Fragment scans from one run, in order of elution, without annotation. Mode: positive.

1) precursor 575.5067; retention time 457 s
109.1057 1
123.1176 1
135.1142 1
193.0126 4
239.2392 1
283.2623 1
284.2732 5
305.1408 15
313.2615 1
313.2757 1
319.1481 1
333.1670 9
417.2580 1
540.4972 1
575.5020 100

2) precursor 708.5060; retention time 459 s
88.1133 2
184.0731 1
383.1463 1
439.2057 3
495.2613 11
551.3237 19
567.5660 1
607.3889 28
663.4492 57
667.2173 1
667.2419 2
708.5089 100

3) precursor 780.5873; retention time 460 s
118.1233 1
184.0720 1
294.3173 1
307.3013 1
361.2733 1
389.3029 28
392.2920 13
420.3253 1
466.3310 1
512.3120 2
575.4986 1
597.4802 2
639.5637 9
721.4719 4
762.5728 1
780.5811 100

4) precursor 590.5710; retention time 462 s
89.0603 3
133.0857 5
151.0954 1
165.0927 1
177.1123 2
195.1216 25
195.1454 1
200.2375 3
310.3257 1
352.3181 1
377.3235 2
391.3229 1
391.3406 5
573.4009 2
590.5685 100

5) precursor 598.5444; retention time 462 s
59.0610 4
97.0672 2
265.2608 5
268.2715 20
296.2958 11
299.2544 30
311.2461 8
313.2725 20
325.2806 17
327.2813 20
339.2932 49
563.4640 2
563.5026 100
563.5528 6
581.5197 23
581.5717 19

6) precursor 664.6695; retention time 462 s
299.3022 7
309.2839 16
310.3040 11
311.2924 11
439.1986 19
440.2043 39
495.2564 26
496.2679 67
551.3233 22
552.3259 100
565.5671 88
607.3946 28
608.3872 96
629.5188 30
629.5577 12
646.5731 13
647.4478 19
664.6667 52

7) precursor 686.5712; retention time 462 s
269.2305 4
271.2108 2
287.2323 4
291.2706 5
313.2475 7
313.2744 4
337.2756 5
339.2689 4
339.2875 26
363.2841 2
365.3039 14
387.2816 17
651.5009 3
651.5309 28
651.5729 4
669.4985 4
669.5402 37
686.5635 100

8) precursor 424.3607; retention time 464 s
88.1141 4
89.0620 10
133.0855 28
177.1092 10
239.1450 95
325.2804 10
325.3341 5
407.3387 47
424.3557 100

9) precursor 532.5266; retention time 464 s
55.0212 6
89.0620 5
115.0219 5
133.0855 5
143.0162 24
151.0972 35
161.0259 5
277.2136 4
329.2128 34
333.3009 5
347.2356 2
403.2231 2
403.2399 2
431.3787 2
471.3231 4
515.3564 8
515.4095 100
532.5277 89

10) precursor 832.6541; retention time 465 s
146.9789 1
184.0707 4
612.6053 4
627.5236 2
630.6196 3
634.6102 1
649.5102 10
649.5518 1
652.6254 4
663.5806 1
670.6304 8
691.5983 4
773.5074 13
774.6296 15
792.5607 2
803.1176 3
813.6791 1
832.6509 100

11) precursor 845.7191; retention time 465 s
184.0725 22
465.3425 2
652.5960 1
758.5657 3
769.6599 1
776.5834 1
786.5368 3
786.5850 3
787.5916 10
787.6645 100
835.6564 1
845.7104 24

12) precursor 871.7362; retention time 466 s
184.0725 18
812.5570 2
813.6149 1
813.6785 100
871.7318 18

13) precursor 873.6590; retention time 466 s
184.0734 12
185.0750 3
186.0763 2
776.5692 1
776.5927 1
786.6017 13
790.5987 1
814.1013 2
814.5461 1
814.5801 1
814.6370 2
814.6839 12
815.6154 4
815.6799 100
835.6683 8
843.6068 1
843.6454 2
873.6476 35

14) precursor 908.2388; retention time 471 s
223.0609 2
266.9988 2
281.0502 5
297.0813 2
341.0161 6
355.0684 18
371.1003 17
429.0870 7
445.1168 12
490.3614 1
503.1062 2
519.1357 1
812.6290 1
835.6690 1
845.5546 1
848.5846 1
849.6709 1
908.2302 100

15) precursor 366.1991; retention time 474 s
88.1132 30
127.0885 1
173.0452 2
182.0920 3
201.0445 22
203.0593 3
223.1075 7
279.0915 100
279.1836 4
282.1809 3
283.1762 3
296.9223 2
349.2911 4
366.1966 35

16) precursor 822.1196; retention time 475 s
184.0762 11
638.5739 41
638.5930 20
638.6299 54
652.5572 21
734.5784 33
762.5593 22
762.5839 41
762.6197 30
763.5537 100
763.5925 59
776.6097 37
787.5927 23
792.0511 23
808.5721 88
808.6035 31
811.6204 15
819.6863 58

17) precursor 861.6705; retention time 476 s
146.9883 1
184.0723 1
617.5197 1
678.6169 13
760.5880 3
762.5560 1
762.5982 1
780.5500 1
802.5311 3
802.6055 17
803.6573 2
803.6838 2
803.7184 1
823.6512 1
835.6349 1
835.6726 2
858.9194 1
861.6773 100

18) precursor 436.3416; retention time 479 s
57.0729 1
71.0867 1
88.1139 2
113.1293 4
149.0220 61
167.0325 9
167.0533 1
225.1453 1
261.1455 6
279.1613 13
353.2037 1
391.2823 65
419.3149 1
436.3379 100

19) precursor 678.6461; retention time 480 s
59.0636 5
88.1110 2
100.1145 2
184.0706 4
580.5292 17
580.5500 2
626.4470 4
660.6304 6
660.6613 3
661.4415 1
678.6454 100

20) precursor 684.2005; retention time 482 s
73.0481 1
147.0642 2
207.0326 3
221.0842 6
266.9987 2
281.0508 4
295.1021 2
324.9868 1
341.0176 20
355.0687 13
400.9793 2
415.0342 1
429.0869 30
445.1214 1
475.0003 1
489.0518 1
682.0179 1
684.1997 100

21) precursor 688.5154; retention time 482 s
133.0847 4
221.0923 2
339.2828 4
341.0219 4
341.3030 5
343.0087 7
345.0102 6
357.0553 2
367.3280 6
431.0813 10
432.0903 10
433.0807 7
503.3087 18
653.5396 14
671.4475 5
671.5322 3
671.5607 7
688.5168 100

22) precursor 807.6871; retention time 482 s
184.0718 5
185.0729 1
387.2848 1
388.2854 1
421.3229 1
624.6254 8
666.5876 1
748.6149 20
764.5362 1
807.6866 100

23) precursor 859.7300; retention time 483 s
184.0724 17
758.5692 2
764.6203 1
783.6795 1
800.5378 2
801.6806 100
824.6792 2
859.7336 33

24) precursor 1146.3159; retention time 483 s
221.0800 2
281.0491 4
309.2818 4
341.0140 3
355.0667 9
371.1017 9
429.0878 6
445.1049 2
445.1163 2
445.1275 4
503.1135 2
519.1328 3
652.6309 2
764.5824 2
823.6614 11
824.6575 4
1111.2760 10
1146.3187 100

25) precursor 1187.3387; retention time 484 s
59.0642 2
309.2819 3
310.2924 1
823.6490 2
823.6754 2
824.6559 2
825.6655 5
864.1309 2
1074.2097 1
1187.3469 100

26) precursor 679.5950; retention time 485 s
59.0637 21
59.0880 1
88.1123 1
281.2622 1
293.2063 1
370.3582 2
383.3298 1
397.3499 3
580.5579 2
581.5200 3
644.5189 2
662.4468 6
679.5934 100

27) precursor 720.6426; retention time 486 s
100.1123 16
184.0736 5
262.2517 2
263.2520 2
313.1470 4
319.1856 2
327.2936 2
335.2274 1
351.2143 1
367.3453 1
369.3470 4
577.6950 1
579.5312 100
603.5880 11
621.6011 7
660.4838 2
660.5266 1
720.6414 72

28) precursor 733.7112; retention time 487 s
88.1135 23
184.0720 9
185.0755 3
313.2691 8
314.2778 12
420.3239 4
421.3277 9
548.3409 5
553.4572 3
579.5418 4
592.5641 7
616.5963 7
628.5967 18
632.5341 3
646.6118 9
668.6061 3
716.5176 8
733.7120 100

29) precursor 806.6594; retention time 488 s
184.0729 85
414.2662 4
415.2751 6
623.4836 5
623.5116 4
665.5904 10
721.4839 9
747.4948 9
806.6556 100

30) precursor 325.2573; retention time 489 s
84.0858 12
88.1134 100
100.1113 2
127.0888 6
139.0902 4
149.0303 2
180.1732 21
181.0540 2
196.1462 4
208.1675 16
223.1123 5
224.1761 10
238.1506 24
242.1861 14
265.0273 17
266.1486 11
282.1942 3

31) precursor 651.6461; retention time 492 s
59.0627 7
88.1142 2
261.1091 7
261.1309 1
264.2638 2
265.2732 4
309.3242 1
379.2424 3
534.5184 2
552.5417 2
564.3987 7
569.4080 2
593.5933 4
615.6202 3
616.5468 2
633.6350 15
651.6469 100

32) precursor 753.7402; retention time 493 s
59.0606 6
88.1147 32
89.1185 8
143.1164 5
227.1773 6
429.3726 3
453.3394 6
454.3587 28
479.3805 9
480.3528 6
480.3850 20
648.6263 7
654.6071 14
666.6255 10
666.6565 3
694.4933 7
694.5101 10
753.7479 100

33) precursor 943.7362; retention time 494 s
184.0722 9
309.2762 5
413.2628 100
553.3656 20
553.4478 21
553.4827 8
682.6727 18
778.5800 6
815.6846 20
837.6491 5
837.6749 22
839.6088 5
842.6425 11
842.6652 33
856.6402 11
856.6780 12
858.5712 5
926.6921 5

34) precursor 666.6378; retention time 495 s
59.0630 1
219.1770 1
264.2656 1
282.2806 1
300.2911 2
311.2946 10
318.3014 1
337.2771 4
339.3010 1
369.3400 5
427.3262 1
630.6105 1
631.5121 1
631.5594 11
648.6287 19
649.5482 2
666.6355 100

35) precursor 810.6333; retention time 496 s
184.0727 71
627.5225 4
669.6143 100
751.5179 3

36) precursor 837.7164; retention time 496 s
654.6127 48
778.6041 100
835.0050 3

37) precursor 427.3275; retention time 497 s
59.0650 2
88.1149 2
101.1231 1
136.9269 2
162.9453 11
184.0682 3
185.1145 5
222.0269 3
262.9819 1
264.2667 8
308.2085 1
324.3236 2
418.3187 21
427.3240 100

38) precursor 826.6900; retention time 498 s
184.0725 31
391.2844 3
436.3390 4
614.6226 2
632.6160 1
643.6036 1
654.6127 14
767.5800 2
778.6014 29
797.1543 2
797.6791 2
808.7144 1
815.6926 100

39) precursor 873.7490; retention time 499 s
184.0731 16
786.5978 5
815.6951 100
873.7453 28

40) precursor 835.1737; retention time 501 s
184.0728 2
519.3596 1
614.6177 2
632.6312 3
633.6398 1
805.6293 5
832.4998 1
832.5643 2
835.1688 100

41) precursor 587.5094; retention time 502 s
59.0638 36
181.0894 3
264.2712 8
314.2707 9
587.5090 100

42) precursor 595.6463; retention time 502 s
59.0611 18
88.1135 85
205.1491 8
508.2798 17
508.5566 21
535.4551 32
595.6511 100

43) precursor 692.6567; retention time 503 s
59.0648 7
59.0731 1
88.1091 2
88.1185 2
263.2351 1
280.2565 3
280.2704 2
369.3341 3
369.3558 2
414.2772 2
454.4286 9
579.5258 4
657.5685 2
674.6098 5
674.6382 6
692.6511 100

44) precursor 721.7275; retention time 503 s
59.0634 1
88.1126 2
252.2662 3
264.2682 23
282.2776 5
340.3608 3
369.3526 2
574.5907 4
580.5321 12
586.5881 10
604.5997 100
612.6118 2
622.6076 35
630.6116 5
634.6118 1
648.6244 1
661.5090 1
703.6267 2

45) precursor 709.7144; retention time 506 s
59.0628 1
88.1136 27
264.2659 3
586.5920 1
604.5994 15
608.3932 1
622.6104 6
670.6203 1
709.7125 100

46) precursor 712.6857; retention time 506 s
59.0623 3
88.1130 8
89.1160 2
184.0712 1
369.3520 1
370.3546 1
439.3315 2
439.3492 1
467.3967 2
495.4314 3
565.5139 3
579.5339 1
607.6139 1
654.6105 2
654.6364 5
694.6056 3
694.6820 3
712.6917 100

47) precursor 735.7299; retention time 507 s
88.1133 33
184.0732 1
264.2685 4
282.2789 1
612.6089 2
630.6140 21
648.6257 9
735.7284 100

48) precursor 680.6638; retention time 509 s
59.0639 8
264.2706 1
311.2944 1
369.3449 1
383.1389 1
383.3202 1
407.3196 3
439.2042 4
495.2593 14
512.2484 2
551.3221 17
604.6017 1
607.3858 26
662.5737 1
662.6369 3
662.6625 2
663.4506 88
680.6625 100

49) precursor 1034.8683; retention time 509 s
282.2792 17
282.2965 5
283.2862 6
308.2969 7
309.2713 8
413.2523 5
413.2704 13
610.5286 14
612.5314 5
638.5529 8
644.5914 100
751.5275 7
810.5964 4
851.6819 11
869.5715 6
939.5363 6
974.6061 15
1017.7992 61

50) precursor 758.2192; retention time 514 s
147.0652 2
207.0317 2
221.0835 4
266.9981 1
281.0504 19
295.1035 1
326.9645 2
341.0165 9
355.0683 6
415.0355 6
429.0878 11
474.9999 1
503.1048 15
741.1884 1
758.2164 100

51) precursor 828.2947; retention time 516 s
88.1133 24
184.0725 100
265.2650 8
645.4795 55
658.6024 12
687.6191 31
767.6262 8
768.4907 11
768.5516 23
768.6292 21
769.4702 66
792.5969 8
798.6303 6
804.5400 8
810.6978 19
811.6420 8
823.6487 8
828.2932 87

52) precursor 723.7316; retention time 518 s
88.1134 34
264.2679 4
282.2800 1
369.3514 2
370.3544 3
600.6053 2
618.6158 21
636.6276 8
663.4457 1
706.4975 2
723.7311 100

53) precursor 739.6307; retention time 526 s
59.0633 4
88.1135 7
89.1157 2
100.1124 2
102.1292 1
349.1477 1
413.2646 2
634.6229 1
634.6606 1
640.6619 2
652.6543 4
680.4830 2
680.5005 2
686.5662 1
703.6854 1
704.5602 2
721.6895 4
739.6252 100

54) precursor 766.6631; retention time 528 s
88.1137 11
102.1283 2
184.0737 1
467.3730 1
493.3924 2
577.5193 3
579.5243 1
580.3723 2
580.5390 3
581.5388 6
583.4764 1
631.6162 1
633.6204 1
672.6353 1
706.5043 14
707.5078 3
749.5018 2
766.6658 100

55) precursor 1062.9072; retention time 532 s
413.2646 11
672.6224 100
1062.8988 49

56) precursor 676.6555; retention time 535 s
252.2670 3
262.2538 3
264.2680 25
282.2794 4
290.2842 3
616.1788 4
628.6171 2
640.6404 10
658.6459 100
659.5895 3
676.6516 54

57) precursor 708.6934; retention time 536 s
59.0629 11
88.1127 1
264.2682 1
367.3378 1
368.3426 1
369.3488 1
381.3187 1
386.3470 1
409.3302 1
411.3457 1
463.3794 1
521.4390 1
603.5331 1
614.6321 2
632.6287 3
650.6385 1
691.7143 1
708.6940 100

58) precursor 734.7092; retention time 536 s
59.0639 8
88.1121 7
184.0736 33
435.3507 5
437.3608 12
439.3747 4
489.3759 4
517.4196 5
545.4488 7
547.4848 3
573.4831 5
601.5113 4
609.2473 7
699.5723 3
699.6171 3
717.5028 5
717.5831 4
734.7098 100

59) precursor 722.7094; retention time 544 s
59.0632 10
264.2660 1
575.4989 1
607.5612 1
646.6479 4
664.6624 1
704.6798 1
722.7087 100

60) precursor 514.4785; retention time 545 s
88.1138 83
100.1139 13
102.1259 8
133.0846 4
177.1117 9
327.2122 6
328.1993 20
328.2138 6
329.2041 23
413.2640 26
413.2845 7
415.2129 7
497.3877 11
497.4617 8
514.4831 100

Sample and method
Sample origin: Rattus norvegicus
Study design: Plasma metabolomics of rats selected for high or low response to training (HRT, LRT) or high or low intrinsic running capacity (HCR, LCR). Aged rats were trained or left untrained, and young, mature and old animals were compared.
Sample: method: RP LC-QTOF; strain: low capacity runner (LCR); sex: Male; treatment: untrained control; time: 4 week of age; material: plasma
Study: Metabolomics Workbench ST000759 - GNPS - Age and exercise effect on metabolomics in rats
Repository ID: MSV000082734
